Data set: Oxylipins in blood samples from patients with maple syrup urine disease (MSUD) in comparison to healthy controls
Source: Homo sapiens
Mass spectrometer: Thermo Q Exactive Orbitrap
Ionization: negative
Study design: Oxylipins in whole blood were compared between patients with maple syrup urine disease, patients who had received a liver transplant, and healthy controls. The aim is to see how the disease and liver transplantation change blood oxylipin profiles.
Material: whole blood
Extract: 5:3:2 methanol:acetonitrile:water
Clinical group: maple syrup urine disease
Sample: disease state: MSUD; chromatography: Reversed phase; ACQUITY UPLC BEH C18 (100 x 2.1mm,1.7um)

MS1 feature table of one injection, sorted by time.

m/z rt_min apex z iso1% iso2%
141.084 4.62 8.5e4 - - -
762.276 4.62 7.0e4 - - -
692.001 4.62 7.0e4 - - -
594.303 4.62 6.9e4 - - -
768.294 4.62 6.5e4 - - -
507.319 4.62 5.6e4 - - -
275.169 4.62 4.8e4 - - -
716.280 4.62 4.5e4 - - -
612.308 4.62 4.4e4 - - -
672.374 4.62 4.0e4 - - -
507.746 4.63 7.1e4 2 63 -
553.326 4.63 5.8e4 - - -
347.259 4.63 5.7e4 - - -
594.340 4.63 4.5e4 - - -
581.321 4.64 4.7e4 - - -
523.250 4.64 4.5e4 - - -
595.288 4.64 1.6e5 1 27 -
363.255 4.64 8.3e4 - - -
643.289 4.64 6.3e4 - - -
746.348 4.64 6.0e4 - - -
465.286 4.65 4.0e5 1 26 -
319.228 4.65 1.3e5 1 15 -
637.261 4.65 9.3e4 - - -
528.274 4.65 8.8e4 - - -
704.243 4.65 6.2e4 - - -
408.252 4.65 5.6e4 - - -
319.264 4.65 4.5e4 - - -
125.070 4.65 4.3e4 - - -
615.262 4.65 4.1e4 - - -
303.233 4.66 6.9e4 - - -
636.257 4.67 2.8e5 - - -
520.385 4.67 2.1e5 1 34 -
558.237 4.67 1.2e5 1 24 35
630.237 4.67 1.1e5 1 35 -
422.230 4.67 1.1e5 - - -
656.022 4.67 1.0e5 - - -
594.282 4.67 1.0e5 - - -
614.259 4.67 1.0e5 - - -
420.252 4.67 9.9e4 1 32 -
598.250 4.67 8.4e4 - - -
490.376 4.67 7.7e4 1 33 -
600.204 4.67 6.4e4 - - -
573.332 4.67 5.6e4 - - -
584.240 4.67 5.5e4 - - -
620.231 4.67 5.5e4 - - -
698.224 4.67 4.9e4 - - -
617.357 4.67 4.0e4 - - -
489.359 4.67 1.7e5 1 25 -
323.259 4.67 1.3e5 1 27 -
529.305 4.67 9.9e4 - - -
317.212 4.67 6.2e4 - - -
682.334 4.67 5.9e4 - - -
441.253 4.68 3.8e5 1 25 -
485.279 4.68 1.8e5 1 28 -
339.254 4.68 1.2e5 1 24 -
223.170 4.68 1.2e5 - - -
321.244 4.68 5.6e4 - - -
369.127 4.68 4.0e4 - - -
540.352 4.69 4.1e5 1 30 -
570.284 4.69 3.9e5 1 36 6
566.250 4.69 3.8e5 1 30 -
580.407 4.69 1.2e5 1 41 -
329.270 4.69 1.0e5 1 25 -
188.092 4.69 1.0e5 - - -
351.254 4.69 9.3e4 - - -
634.238 4.69 8.2e4 - - -
426.359 4.69 8.0e4 - - -
691.002 4.69 6.1e4 - - -
457.236 4.69 5.1e4 - - -
628.221 4.69 4.8e4 - - -
694.994 4.69 4.7e4 - - -
435.312 4.69 4.4e4 - - -
738.536 4.69 4.2e4 - - -
602.323 4.69 4.1e4 - - -
144.102 4.70 1.6e5 - - -
612.255 4.70 1.5e5 1 28 -
428.375 4.70 1.2e5 1 25 -
327.254 4.70 8.7e4 - - -
658.334 4.70 7.8e4 1 35 -
606.237 4.70 7.6e4 - - -
462.336 4.70 7.0e4 - - -
687.277 4.70 6.8e4 1 51 -
608.339 4.70 6.5e4 1 48 -
788.456 4.70 5.3e4 - - -
530.325 4.70 4.9e4 - - -
558.284 4.70 4.9e4 - - -
438.263 4.70 1.6e5 - - -
389.189 4.70 7.7e4 - - -
534.237 4.70 5.2e4 - - -
574.250 4.70 4.1e4 - - -
576.204 4.70 4.1e4 - - -
464.219 4.72 3.9e4 - - -
479.302 4.72 3.8e4 - - -
516.232 4.73 2.3e5 1 22 -
761.522 4.73 1.8e5 1 42 -
552.331 4.73 1.5e5 1 29 -
692.996 4.73 1.4e5 1 47 -
510.215 4.73 9.9e4 1 22 -
494.238 4.73 8.6e4 - - -
438.216 4.73 7.6e4 - - -
